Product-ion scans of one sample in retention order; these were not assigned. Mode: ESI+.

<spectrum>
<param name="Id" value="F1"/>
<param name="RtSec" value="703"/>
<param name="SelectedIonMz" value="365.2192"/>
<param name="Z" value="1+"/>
<mz_values>79.064 177.037 142.856 177.049 79.091 196.106 177.062 79.102 107.911 196.116</mz_values>
<intensity_values>100.0 25.3 19.2 12.7 10.0 8.7 5.3 4.0 3.4 3.4</intensity_values>
</spectrum>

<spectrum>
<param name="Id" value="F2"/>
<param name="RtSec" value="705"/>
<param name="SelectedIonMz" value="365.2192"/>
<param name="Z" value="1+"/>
<mz_values>91.064 91.072 208.165 122.112 153.850 208.172 91.085</mz_values>
<intensity_values>100.0 53.3 31.9 28.2 27.4 23.3 12.3</intensity_values>
</spectrum>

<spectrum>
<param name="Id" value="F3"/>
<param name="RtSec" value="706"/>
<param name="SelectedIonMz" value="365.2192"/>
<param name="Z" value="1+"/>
<mz_values>91.064 81.096 320.926 348.192 91.091 91.105 91.117 81.108</mz_values>
<intensity_values>100.0 20.6 18.8 14.5 9.6 6.2 4.6 4.5</intensity_values>
</spectrum>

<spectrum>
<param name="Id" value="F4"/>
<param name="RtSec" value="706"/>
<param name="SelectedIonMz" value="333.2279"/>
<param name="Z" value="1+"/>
<mz_values>123.127 123.138 256.838 97.121 261.898 256.853 231.135 97.131 123.149 256.868 261.913</mz_values>
<intensity_values>100.0 46.7 35.4 30.2 23.8 21.9 18.2 14.3 13.4 8.6 5.8</intensity_values>
</spectrum>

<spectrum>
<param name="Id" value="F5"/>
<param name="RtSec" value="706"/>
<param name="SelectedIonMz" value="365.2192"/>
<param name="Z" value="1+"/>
<mz_values>105.079 91.088 105.100 90.894 91.098 329.877 329.890 90.905</mz_values>
<intensity_values>100.0 39.1 15.6 14.7 12.8 11.0 8.2 4.8</intensity_values>
</spectrum>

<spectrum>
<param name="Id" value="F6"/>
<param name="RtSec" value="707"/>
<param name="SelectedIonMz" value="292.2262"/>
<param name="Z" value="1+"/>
<mz_values>91.063 79.062 91.073 105.080 50.023 80.071 119.094 67.062 94.080 55.063 94.050 103.065 93.079 78.055 85.073 119.058 107.059 79.079 117.080 119.104 78.064 103.073 94.092 105.100 206.943 50.038 105.107 107.067</mz_values>
<intensity_values>100.0 49.1 48.8 43.9 38.6 28.7 23.4 22.5 19.8 19.0 19.0 16.0 15.5 15.2 14.4 14.2 12.3 10.6 10.1 9.3 8.9 8.9 8.8 7.3 6.7 6.2 6.1 5.5</intensity_values>
</spectrum>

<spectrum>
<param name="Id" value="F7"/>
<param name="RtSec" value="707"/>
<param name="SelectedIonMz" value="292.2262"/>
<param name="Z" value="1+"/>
<mz_values>55.063 105.080 117.080 79.063 91.064 67.064 77.047 57.041 133.074 93.078 105.088 116.072 133.081 57.049 144.855 250.084 77.065 79.087 91.090 117.145 105.115 117.133 93.090 67.087 117.118 69.082 57.062 77.071</mz_values>
<intensity_values>100.0 85.6 81.3 66.3 60.9 55.1 41.1 40.7 29.6 24.6 23.6 20.7 19.6 19.4 16.9 9.1 8.5 6.7 6.0 5.9 5.7 5.4 5.1 4.5 4.5 4.0 3.8 3.5</intensity_values>
</spectrum>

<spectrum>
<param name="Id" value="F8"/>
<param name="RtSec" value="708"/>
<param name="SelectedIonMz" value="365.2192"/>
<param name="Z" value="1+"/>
<mz_values>67.063 149.163 67.079 191.166 67.085 149.175 67.098 191.180</mz_values>
<intensity_values>100.0 18.7 14.8 11.5 11.5 6.5 5.0 4.8</intensity_values>
</spectrum>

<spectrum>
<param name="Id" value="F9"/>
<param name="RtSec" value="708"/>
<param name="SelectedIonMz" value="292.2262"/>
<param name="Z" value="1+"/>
<mz_values>91.062 79.062 91.068 77.046 109.036 119.057 117.079 55.062 94.051 81.080 119.093 79.071 57.043 119.064 105.079 67.063 81.087 94.060 65.924 91.087 67.069 55.068 105.086 92.018 91.095 77.054 90.055 80.049</mz_values>
<intensity_values>100.0 38.3 36.1 29.2 17.1 16.8 16.6 15.8 15.2 13.5 13.4 11.0 10.7 10.4 9.5 9.4 8.1 8.1 7.5 6.5 5.8 5.6 5.6 5.6 5.4 5.0 5.0 4.4</intensity_values>
</spectrum>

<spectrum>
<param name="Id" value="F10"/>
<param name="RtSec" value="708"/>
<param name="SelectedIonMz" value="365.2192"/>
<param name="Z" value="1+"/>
<mz_values>67.063 318.950 296.169 141.173 202.021 318.972 67.079 223.011 202.031 223.019 296.185 296.206 67.092 318.987 318.999</mz_values>
<intensity_values>100.0 49.4 24.2 19.3 18.7 16.6 16.2 13.4 11.7 11.3 7.7 5.0 4.9 4.2 3.5</intensity_values>
</spectrum>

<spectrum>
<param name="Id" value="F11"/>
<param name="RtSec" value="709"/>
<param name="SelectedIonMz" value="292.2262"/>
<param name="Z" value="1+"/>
<mz_values>79.062 105.078 94.050 119.058 117.079 82.050 91.062 80.070 94.058 128.071 67.062 79.079 77.048 93.079 56.070 109.073 105.085 55.063 128.083 79.087 80.080 93.087 115.063 129.052 95.096 133.077 77.055 105.096</mz_values>
<intensity_values>100.0 33.2 31.4 31.2 29.3 26.4 25.9 21.7 20.0 19.4 18.9 16.7 15.1 15.1 12.3 12.1 11.8 10.0 9.0 8.1 7.7 7.5 6.9 6.7 5.8 5.6 5.4 4.9</intensity_values>
</spectrum>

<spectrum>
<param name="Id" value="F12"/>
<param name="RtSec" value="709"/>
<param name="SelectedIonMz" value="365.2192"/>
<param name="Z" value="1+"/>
<mz_values>81.043 81.067 174.165 81.080 357.014 81.089 81.097 174.179 261.922 174.190</mz_values>
<intensity_values>100.0 13.7 12.8 7.2 4.6 4.5 4.5 3.3 2.9 2.8</intensity_values>
</spectrum>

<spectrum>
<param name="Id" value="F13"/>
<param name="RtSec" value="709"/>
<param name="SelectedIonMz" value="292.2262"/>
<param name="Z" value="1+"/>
<mz_values>91.064 81.080 79.063 133.112 83.057 149.107 81.041 69.078 105.081 67.062 122.119 149.115 79.070 119.094 115.064 83.067 108.099 163.120 55.061 93.079 107.058 103.064 119.105 93.087 91.093 79.089 149.130 115.076</mz_values>
<intensity_values>100.0 78.6 75.8 48.2 46.6 40.2 31.1 25.3 24.9 22.8 22.6 21.8 19.1 18.9 17.8 17.5 16.9 15.1 14.6 14.1 11.3 9.3 8.8 8.6 8.5 7.8 7.8 6.9</intensity_values>
</spectrum>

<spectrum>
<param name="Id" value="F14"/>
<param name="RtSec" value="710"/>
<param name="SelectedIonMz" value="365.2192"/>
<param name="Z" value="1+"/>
<mz_values>129.080 91.062 105.078 91.071 105.092 54.912 347.143 226.911 91.079 129.109 91.085 105.107 347.162 129.121</mz_values>
<intensity_values>100.0 76.3 61.0 35.6 20.9 18.7 16.0 14.6 11.2 8.3 7.8 6.6 6.2 4.7</intensity_values>
</spectrum>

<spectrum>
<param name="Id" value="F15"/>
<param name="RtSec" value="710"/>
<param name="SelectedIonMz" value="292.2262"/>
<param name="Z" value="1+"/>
<mz_values>79.062 91.062 105.079 67.063 106.085 55.063 81.078 146.081 135.052 107.094 129.078 119.095 119.058 147.089 77.046 91.070 105.089 68.070 91.080 147.099 129.087 83.095 107.104 90.012 79.089 92.072 81.095 135.076</mz_values>
<intensity_values>100.0 50.9 49.9 41.4 38.9 31.9 29.3 28.4 27.1 24.4 20.7 18.4 17.0 16.7 15.7 12.1 10.9 10.5 10.2 9.9 9.4 9.1 9.0 8.8 8.7 8.2 8.0 6.7</intensity_values>
</spectrum>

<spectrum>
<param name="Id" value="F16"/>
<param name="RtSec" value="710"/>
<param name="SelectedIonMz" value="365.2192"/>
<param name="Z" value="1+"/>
<mz_values>57.043 57.050 57.057 160.949 160.964 189.794 321.154 57.088</mz_values>
<intensity_values>100.0 48.9 19.8 14.2 7.7 4.5 4.3 3.9</intensity_values>
</spectrum>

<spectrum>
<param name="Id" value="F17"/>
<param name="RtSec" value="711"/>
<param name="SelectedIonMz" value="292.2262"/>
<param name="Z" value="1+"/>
<mz_values>91.064 79.063 105.079 107.058 106.088 97.074 109.112 109.118 57.041 73.036 115.063 95.053 81.080 55.026 105.088 134.080 120.062 79.078 55.062 91.090 131.060 135.093 77.049 91.084 115.070 107.112 105.102 128.072</mz_values>
<intensity_values>100.0 39.8 27.0 19.8 16.7 15.0 14.0 10.2 9.3 8.9 8.7 8.7 8.6 8.5 7.6 7.6 7.1 6.9 6.8 6.7 6.4 5.6 5.2 5.0 4.8 4.7 4.5 4.5</intensity_values>
</spectrum>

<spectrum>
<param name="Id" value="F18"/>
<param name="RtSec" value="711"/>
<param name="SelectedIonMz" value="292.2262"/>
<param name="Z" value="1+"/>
<mz_values>91.063 79.062 95.057 55.062 80.071 67.062 81.079 107.056 133.073 65.046 147.088 93.075 91.073 81.086 57.042 79.072 81.043 115.063 133.082 109.073 118.088 79.080 105.080 106.082 119.056 91.085 94.054 129.078</mz_values>
<intensity_values>100.0 60.4 30.4 30.0 30.0 27.9 26.0 22.9 20.1 16.2 15.8 14.4 13.8 13.7 13.4 12.6 12.5 12.2 11.3 11.1 10.0 8.7 8.7 8.6 8.2 8.0 7.7 7.5</intensity_values>
</spectrum>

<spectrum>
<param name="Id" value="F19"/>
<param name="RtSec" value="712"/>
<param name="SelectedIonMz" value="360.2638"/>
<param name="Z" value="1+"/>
<mz_values>91.063 81.080 105.077 55.025 79.064 119.094 71.058 131.094 69.079 109.109 129.079 77.048 128.071 91.070 71.067 91.082 57.041 105.084 81.097 67.065 109.073 75.910 283.791 119.115 335.823 81.104 67.092 79.082</mz_values>
<intensity_values>100.0 81.0 67.3 49.8 39.2 39.1 31.6 29.0 27.0 24.6 21.5 19.6 16.7 15.6 15.5 14.6 14.2 13.5 12.6 10.5 10.3 9.7 9.2 8.3 7.8 7.6 7.3 6.4</intensity_values>
</spectrum>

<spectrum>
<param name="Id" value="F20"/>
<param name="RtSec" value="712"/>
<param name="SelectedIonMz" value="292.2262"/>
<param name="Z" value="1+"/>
<mz_values>91.064 81.079 79.062 55.064 119.058 81.043 77.048 105.080 80.071 82.083 55.026 107.094 115.065 107.060 129.080 91.083 66.055 81.050 103.062 57.041 145.110 83.095 79.073 55.035 65.049 91.090 103.071 93.090</mz_values>
<intensity_values>100.0 60.3 48.5 43.9 40.4 36.7 27.3 25.2 23.6 20.3 19.6 16.9 14.4 14.3 13.7 13.0 10.4 10.4 9.8 9.4 9.2 8.8 8.6 7.2 6.4 5.1 5.0 4.8</intensity_values>
</spectrum>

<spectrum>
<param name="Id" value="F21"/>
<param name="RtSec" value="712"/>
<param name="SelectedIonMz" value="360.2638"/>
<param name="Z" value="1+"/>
<mz_values>91.063 53.046 55.063 105.078 67.062 81.043 81.079 57.042 93.079 71.057 83.059 128.073 81.084 77.047 129.078 53.051 134.118 105.090 91.072 81.060 129.088 133.110 134.129 87.054 91.091 81.096 93.097 57.057</mz_values>
<intensity_values>100.0 76.4 70.1 67.8 67.4 59.4 57.2 49.4 42.3 27.8 26.9 25.0 22.7 20.6 20.0 17.7 16.3 14.1 13.0 11.5 10.6 10.0 9.7 8.9 8.6 8.1 8.0 7.9</intensity_values>
</spectrum>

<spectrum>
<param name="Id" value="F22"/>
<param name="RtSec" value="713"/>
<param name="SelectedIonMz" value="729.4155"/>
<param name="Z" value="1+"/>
<mz_values>89.978 89.007 229.093 257.122 173.067 187.080 243.107 103.992 227.114 174.073 221.126 131.017 335.173 337.186 187.091 89.016 174.086 295.141 166.066 131.026 228.123 353.175 221.141 269.126 89.026 227.047 257.151 83.057</mz_values>
<intensity_values>100.0 81.0 70.3 55.2 49.0 43.4 40.3 38.8 33.9 33.5 32.8 31.9 29.5 26.6 21.8 20.7 20.3 20.2 19.5 17.9 16.9 16.4 14.2 14.2 14.1 12.8 12.7 12.3</intensity_values>
</spectrum>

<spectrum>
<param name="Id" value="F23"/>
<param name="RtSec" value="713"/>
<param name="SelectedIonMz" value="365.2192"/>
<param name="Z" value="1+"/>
<mz_values>81.079 299.965 220.202 260.897 194.852 260.907 81.105 81.112 173.050</mz_values>
<intensity_values>100.0 33.5 12.2 12.2 9.9 7.1 6.6 5.6 5.6</intensity_values>
</spectrum>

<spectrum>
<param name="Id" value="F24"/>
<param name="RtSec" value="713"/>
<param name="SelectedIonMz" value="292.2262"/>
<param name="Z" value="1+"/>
<mz_values>55.063 91.064 105.079 127.064 81.079 67.063 85.074 79.063 117.078 83.059 130.089 83.065 132.069 91.071 127.086 117.088 81.096 91.085 105.099 67.072 109.076 85.093 55.084 67.078 81.105 109.086 132.079 127.097</mz_values>
<intensity_values>100.0 67.1 51.5 45.0 38.9 37.2 30.9 25.4 23.0 20.0 17.2 13.9 12.8 12.3 11.0 10.3 9.3 9.3 8.9 7.7 6.9 6.1 5.0 4.7 4.5 4.4 4.4 4.0</intensity_values>
</spectrum>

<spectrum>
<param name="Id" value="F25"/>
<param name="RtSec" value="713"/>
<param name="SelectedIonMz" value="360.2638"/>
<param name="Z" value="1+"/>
<mz_values>55.063 67.063 81.044 105.079 69.079 71.058 68.071 69.043 91.064 83.059 56.058 81.080 81.051 57.042 95.060 55.026 55.077 77.049 121.110 105.097 69.088 67.071 67.080 69.052 107.058 51.031 68.081 73.037</mz_values>
<intensity_values>100.0 76.7 70.5 59.6 45.7 37.5 29.8 25.4 24.8 23.8 20.4 20.1 19.3 18.0 15.7 15.5 15.3 14.4 13.3 13.1 13.0 12.6 12.4 12.3 11.3 11.0 10.5 10.4</intensity_values>
</spectrum>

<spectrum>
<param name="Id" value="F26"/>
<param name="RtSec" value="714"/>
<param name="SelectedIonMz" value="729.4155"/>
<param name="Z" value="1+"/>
<mz_values>243.110 89.006 255.109 132.025 245.128 311.248 173.068 257.124 214.104 315.172 235.158 194.024 131.017 213.101 329.148 217.089 561.108 229.095 104.981 337.191 103.996 177.136 227.113 273.071 235.170 270.132 89.014 243.140</mz_values>
<intensity_values>100.0 93.8 64.6 61.6 57.9 57.5 49.9 48.2 44.1 40.1 39.3 38.2 35.3 33.9 30.2 28.9 27.7 27.2 25.4 25.2 24.8 23.5 22.2 21.3 20.4 19.4 18.2 18.1</intensity_values>
</spectrum>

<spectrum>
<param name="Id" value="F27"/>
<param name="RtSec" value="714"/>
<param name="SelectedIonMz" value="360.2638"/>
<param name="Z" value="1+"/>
<mz_values>79.063 81.078 67.063 83.093 71.058 83.058 53.045 103.065 51.031 79.073 57.042 63.031 81.041 107.095 95.060 91.062 79.081 81.047 67.080 95.066 128.068 57.050 84.029 69.042 71.073 128.076 146.081 121.111</mz_values>
<intensity_values>100.0 77.0 61.3 49.2 47.7 39.4 26.8 22.6 20.7 20.7 20.6 19.1 18.4 16.4 16.4 15.9 14.7 11.7 11.3 10.4 9.9 8.7 8.6 7.6 7.1 5.9 5.8 5.7</intensity_values>
</spectrum>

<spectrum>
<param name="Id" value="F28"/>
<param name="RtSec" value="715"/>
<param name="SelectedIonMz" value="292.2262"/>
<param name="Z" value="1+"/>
<mz_values>79.062 91.063 115.062 92.066 51.029 106.051 97.110 130.087 59.057 79.074 254.885 51.037 67.063 92.083 66.909 84.060 103.062 51.043 115.082 79.085 91.093 124.885 253.858 106.072 115.090 212.993 115.100 130.109</mz_values>
<intensity_values>100.0 59.1 38.0 36.4 34.4 23.3 21.7 19.6 15.6 15.5 14.4 14.2 13.5 7.8 7.7 7.1 7.0 6.6 6.6 6.2 5.1 5.0 4.8 4.5 3.2 2.9 2.6 2.6</intensity_values>
</spectrum>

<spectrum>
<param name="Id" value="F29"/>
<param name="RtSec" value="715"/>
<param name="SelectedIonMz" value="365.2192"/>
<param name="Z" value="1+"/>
<mz_values>71.058 200.129 292.781 120.048 149.097 71.096 71.103 120.055</mz_values>
<intensity_values>100.0 7.3 7.2 7.1 5.9 5.2 2.7 2.6</intensity_values>
</spectrum>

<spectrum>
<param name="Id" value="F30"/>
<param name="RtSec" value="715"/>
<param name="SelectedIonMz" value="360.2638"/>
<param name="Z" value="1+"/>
<mz_values>79.063 81.078 91.062 57.041 55.062 83.059 67.063 79.073 69.078 82.051 81.043 53.046 95.094 70.049 95.058 107.093 69.086 79.086 95.104 79.091 57.048 83.076 107.058 55.076 83.066 55.026 79.103 105.078</mz_values>
<intensity_values>100.0 41.9 38.5 29.9 27.0 26.8 21.7 21.7 17.8 16.9 16.2 15.3 13.4 12.6 8.7 7.7 7.6 7.0 6.5 6.0 5.8 5.7 5.6 5.4 4.9 4.5 3.3 3.1</intensity_values>
</spectrum>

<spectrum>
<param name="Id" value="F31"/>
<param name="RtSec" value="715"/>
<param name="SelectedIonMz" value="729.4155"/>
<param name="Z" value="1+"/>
<mz_values>89.006 117.004 131.018 145.033 439.218 387.191 89.017 77.978 243.108 257.120 174.072 145.043 105.003 336.153 439.242 89.025 333.175 591.414 117.024 257.130 125.031 174.081 426.507 90.986 577.289 125.038 229.088 129.960</mz_values>
<intensity_values>100.0 63.7 62.4 45.9 40.0 38.2 38.2 34.0 30.2 26.2 24.4 23.5 20.9 20.8 20.1 19.6 19.6 16.4 15.9 15.9 15.0 14.6 13.6 11.8 11.7 11.6 11.2 10.9</intensity_values>
</spectrum>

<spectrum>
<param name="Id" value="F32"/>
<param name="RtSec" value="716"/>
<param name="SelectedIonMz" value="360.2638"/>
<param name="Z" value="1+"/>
<mz_values>67.067 95.098 93.081 131.101 93.088 91.067 79.067 105.084 81.082 55.064 55.029 92.075 70.052 131.111 57.045 107.063 70.057 95.118 92.081 95.108 119.101 143.098 68.075 131.122 57.050 94.882 179.211 105.101</mz_values>
<intensity_values>100.0 84.7 77.1 45.6 38.2 37.5 37.2 36.5 34.7 33.2 26.8 26.5 23.8 23.8 23.4 20.9 17.9 17.8 16.6 16.3 14.1 11.1 10.3 9.5 9.3 9.3 8.9 7.8</intensity_values>
</spectrum>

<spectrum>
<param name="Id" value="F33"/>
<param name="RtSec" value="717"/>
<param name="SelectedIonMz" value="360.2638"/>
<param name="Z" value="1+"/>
<mz_values>79.063 55.063 67.064 91.064 79.071 94.052 92.072 80.073 81.080 81.042 105.080 93.080 95.096 105.092 79.088 349.155 69.042 177.142 109.073 357.906 69.047 329.692 94.070 115.065 235.000 95.108 81.059 81.105</mz_values>
<intensity_values>100.0 96.4 49.0 49.0 41.9 37.7 36.1 35.1 32.0 30.2 26.1 21.1 14.3 11.9 11.8 11.8 11.1 9.4 9.1 8.4 7.7 7.3 6.6 6.4 5.6 5.1 5.1 4.8</intensity_values>
</spectrum>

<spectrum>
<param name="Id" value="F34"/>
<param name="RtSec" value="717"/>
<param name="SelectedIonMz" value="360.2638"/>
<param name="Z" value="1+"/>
<mz_values>55.062 79.063 81.079 87.054 67.062 55.027 69.043 107.060 57.042 67.068 119.097 81.044 55.076 69.078 107.070 157.111 153.047 81.096 79.081 258.107 81.088 87.079 67.079 57.057 79.087 81.102 67.085 302.695</mz_values>
<intensity_values>100.0 56.4 50.0 47.3 32.5 27.1 24.8 22.6 21.7 19.5 17.7 17.5 14.8 13.9 13.1 10.7 10.5 8.5 7.9 7.3 6.4 5.7 4.9 4.8 4.0 3.8 3.7 3.7</intensity_values>
</spectrum>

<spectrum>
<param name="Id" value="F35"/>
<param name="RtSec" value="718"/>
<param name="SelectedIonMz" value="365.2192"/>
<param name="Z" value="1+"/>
<mz_values>119.094 260.820 119.115 279.299 260.833 119.129 279.316 244.723 119.158 68.986</mz_values>
<intensity_values>100.0 18.5 15.5 8.2 8.1 7.6 6.7 5.1 4.6 3.1</intensity_values>
</spectrum>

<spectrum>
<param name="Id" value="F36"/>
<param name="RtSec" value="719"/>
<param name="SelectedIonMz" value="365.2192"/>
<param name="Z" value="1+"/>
<mz_values>57.041 57.049 74.886 74.891 169.204 57.058 74.897 316.859 85.925 169.220 57.074 316.872</mz_values>
<intensity_values>100.0 49.4 49.1 30.8 23.1 17.9 15.6 11.4 7.1 6.8 6.7 5.1</intensity_values>
</spectrum>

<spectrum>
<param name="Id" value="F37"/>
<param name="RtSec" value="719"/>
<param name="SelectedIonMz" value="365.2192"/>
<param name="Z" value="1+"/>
<mz_values>77.046 52.062 272.057 170.031 52.071 112.962 207.778 170.044 272.073 77.075 183.108 77.092 183.119 183.177 175.119 77.084</mz_values>
<intensity_values>100.0 32.3 29.2 19.9 13.5 11.7 11.4 11.1 10.8 8.2 6.5 5.5 5.5 5.4 4.6 4.5</intensity_values>
</spectrum>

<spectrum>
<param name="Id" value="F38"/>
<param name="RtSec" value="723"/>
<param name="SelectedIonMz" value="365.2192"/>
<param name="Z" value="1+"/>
<mz_values>83.057 217.040 342.843 217.055 342.859 323.382 84.868</mz_values>
<intensity_values>100.0 43.3 23.9 19.2 15.4 14.6 4.3</intensity_values>
</spectrum>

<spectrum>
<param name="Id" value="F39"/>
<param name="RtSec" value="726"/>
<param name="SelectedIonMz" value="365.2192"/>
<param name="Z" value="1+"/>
<mz_values>55.063 93.078 128.071 55.068 55.078 93.096 93.107 156.989 128.105 93.120 128.118</mz_values>
<intensity_values>100.0 91.3 64.1 56.1 20.5 19.5 11.2 5.3 5.1 3.7 3.1</intensity_values>
</spectrum>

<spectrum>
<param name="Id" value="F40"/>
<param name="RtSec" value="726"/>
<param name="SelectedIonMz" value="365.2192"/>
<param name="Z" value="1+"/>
<mz_values>69.078 77.048 91.062 69.085 69.092 117.856 117.864 91.080 265.956 69.101 91.087 91.097</mz_values>
<intensity_values>100.0 70.7 58.4 49.0 25.1 19.6 12.0 9.8 8.1 7.4 4.0 3.5</intensity_values>
</spectrum>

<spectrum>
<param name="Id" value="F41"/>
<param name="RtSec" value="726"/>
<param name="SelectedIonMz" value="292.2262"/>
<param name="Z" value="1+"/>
<mz_values>105.078 79.063 91.063 65.048 77.047 69.078 109.073 55.062 80.070 81.042 105.099 107.095 109.082 55.069 65.064 79.082 77.056 81.049 77.067 105.106 131.092 91.087 105.113 69.101 65.071 81.055 55.077 105.123</mz_values>
<intensity_values>100.0 91.0 89.6 78.0 77.9 47.7 35.1 34.2 29.9 25.2 21.9 19.3 17.5 17.1 13.5 13.4 13.1 12.0 12.0 11.1 10.7 9.5 8.9 7.8 6.6 6.5 6.2 6.1</intensity_values>
</spectrum>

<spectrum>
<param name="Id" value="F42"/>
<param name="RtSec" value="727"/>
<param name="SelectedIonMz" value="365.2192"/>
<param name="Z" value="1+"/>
<mz_values>55.062 150.014 55.068 202.843 276.702 150.040 55.083</mz_values>
<intensity_values>100.0 60.7 42.6 40.6 19.9 10.0 6.9</intensity_values>
</spectrum>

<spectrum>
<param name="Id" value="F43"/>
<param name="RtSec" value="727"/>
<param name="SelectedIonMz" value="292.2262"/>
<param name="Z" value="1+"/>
<mz_values>57.041 67.062 109.073 57.049 81.042 81.079 53.048 93.078 79.063 117.079 79.070 93.087 107.096 57.063 53.060 109.095 79.081 117.095 128.073 107.058 158.799 93.094 109.103 81.067 57.075 129.082 109.114 57.087</mz_values>
<intensity_values>100.0 67.7 60.2 52.9 51.1 38.6 36.9 34.4 34.2 27.6 18.7 16.9 12.9 10.7 10.2 9.8 8.9 8.4 7.1 6.8 6.2 6.2 6.0 5.4 4.9 4.9 3.6 3.6</intensity_values>
</spectrum>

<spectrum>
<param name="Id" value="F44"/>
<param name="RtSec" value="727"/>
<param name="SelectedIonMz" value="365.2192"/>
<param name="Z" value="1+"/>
<mz_values>79.062 246.046 99.872 169.991 246.075 79.091 54.922 99.882 164.957 84.054 331.339 246.087 246.100 79.101 94.872 302.733 99.892 79.109</mz_values>
<intensity_values>100.0 53.5 22.7 16.8 10.5 9.4 8.2 8.1 7.3 5.5 5.5 5.0 3.6 3.5 3.5 3.4 2.5 2.5</intensity_values>
</spectrum>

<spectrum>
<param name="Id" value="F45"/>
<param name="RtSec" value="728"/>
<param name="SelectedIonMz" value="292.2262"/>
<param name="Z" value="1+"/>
<mz_values>67.063 79.064 129.080 94.083 105.082 79.070 130.088 93.079 129.088 94.092 130.095 119.096 66.056 67.072 93.087 119.103 57.042 91.062 67.084 94.102 267.825 129.114 79.101 79.092 66.070 79.110 136.983 105.104</mz_values>
<intensity_values>100.0 90.7 65.4 56.0 34.2 33.3 29.9 26.3 23.1 22.4 19.4 17.8 16.1 15.1 14.4 12.2 11.0 9.6 7.5 7.0 6.2 5.6 5.5 4.3 3.9 3.7 3.6 3.0</intensity_values>
</spectrum>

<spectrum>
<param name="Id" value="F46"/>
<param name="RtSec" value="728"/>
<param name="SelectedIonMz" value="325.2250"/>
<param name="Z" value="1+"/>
<mz_values>95.058 81.079 79.064 94.089 93.081 136.061 79.070 96.067 95.094 91.064 81.088 96.073 263.770 100.859 136.073 109.050 79.081 314.015 81.095 263.781 95.103 93.102 96.081 109.057 93.112 240.814 263.792 100.868</mz_values>
<intensity_values>100.0 71.3 52.2 34.5 29.9 29.6 26.1 26.0 24.5 21.1 18.4 16.0 13.8 13.1 10.8 9.7 9.6 9.6 9.0 8.4 8.1 7.3 7.0 5.8 5.7 5.4 4.7 4.6</intensity_values>
</spectrum>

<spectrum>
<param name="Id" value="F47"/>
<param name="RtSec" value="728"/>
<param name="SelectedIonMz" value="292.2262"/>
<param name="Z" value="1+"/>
<mz_values>79.063 91.063 78.112 80.067 103.063 227.959 91.080 80.076 227.974 79.089 91.087 91.094 103.071 69.905 79.101 80.085</mz_values>
<intensity_values>100.0 41.3 10.6 10.2 9.9 9.2 7.4 4.9 4.5 4.3 4.0 3.3 3.0 2.8 2.5 2.5</intensity_values>
</spectrum>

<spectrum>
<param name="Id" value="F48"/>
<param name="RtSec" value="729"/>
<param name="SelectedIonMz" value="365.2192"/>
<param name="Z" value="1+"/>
<mz_values>77.051 105.086 56.890 294.328 56.896 250.726 77.079 105.109 283.042</mz_values>
<intensity_values>100.0 47.3 26.3 23.4 16.2 12.5 11.2 6.4 6.4</intensity_values>
</spectrum>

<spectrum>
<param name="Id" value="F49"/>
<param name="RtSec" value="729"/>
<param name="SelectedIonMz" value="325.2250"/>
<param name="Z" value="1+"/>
<mz_values>81.082 55.065 95.062 91.068 67.066 83.098 105.083 93.082 77.050 95.073 94.056 107.063 79.069 91.082 55.027 55.071 81.106 83.105 93.091 107.070 163.129 83.061 95.082 97.116 91.074 94.064 55.034 81.112</mz_values>
<intensity_values>100.0 46.4 36.8 33.2 31.3 29.3 26.2 21.2 20.1 17.5 14.8 14.2 11.7 11.0 10.2 10.1 9.5 9.5 8.7 8.6 7.2 7.2 6.4 6.3 6.2 6.1 4.7 4.6</intensity_values>
</spectrum>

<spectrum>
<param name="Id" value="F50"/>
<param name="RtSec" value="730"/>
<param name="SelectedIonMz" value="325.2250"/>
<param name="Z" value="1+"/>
<mz_values>55.062 94.051 95.059 79.063 81.079 107.057 57.041 55.026 117.079 67.062 97.036 81.043 95.094 83.094 117.087 137.109 97.073 57.047 121.076 81.052 95.066 67.072 55.032 91.063 79.080 95.075 93.079 95.085</mz_values>
<intensity_values>100.0 71.6 70.4 63.4 55.3 53.4 47.9 47.3 46.1 43.5 38.5 38.3 37.6 25.4 24.1 21.8 21.3 20.8 20.1 18.6 17.3 15.1 14.7 11.6 11.0 11.0 9.4 9.0</intensity_values>
</spectrum>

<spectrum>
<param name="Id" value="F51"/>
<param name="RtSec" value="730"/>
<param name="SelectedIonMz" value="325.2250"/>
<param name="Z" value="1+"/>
<mz_values>79.063 55.063 91.063 95.095 69.078 117.080 67.063 81.079 90.055 134.083 51.031 104.073 95.059 97.112 70.050 117.090 107.058 80.072 84.030 119.095 67.070 105.080 93.079 158.118 65.048 90.063 123.053 69.084</mz_values>
<intensity_values>100.0 74.8 62.1 59.3 56.1 49.4 46.7 46.6 37.6 35.1 32.2 29.0 26.4 25.1 24.4 23.7 23.5 23.2 22.4 22.3 21.8 21.2 20.8 19.4 18.9 18.5 16.1 16.1</intensity_values>
</spectrum>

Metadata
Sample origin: Euphorbia pithyusa ssp. cupanii
Acquired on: 6520 Quadrupole Time-of-Flight LC/MS
Preparation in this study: Extract of aerial parts and chromatographic fractions analysed by untargeted LC-MS/MS on an Agilent 6520 Q-TOF.
Sample: material: aerial parts
Project: Euphorbia pithyusa ssp. cupanii (plant) extract and fractions
Accession: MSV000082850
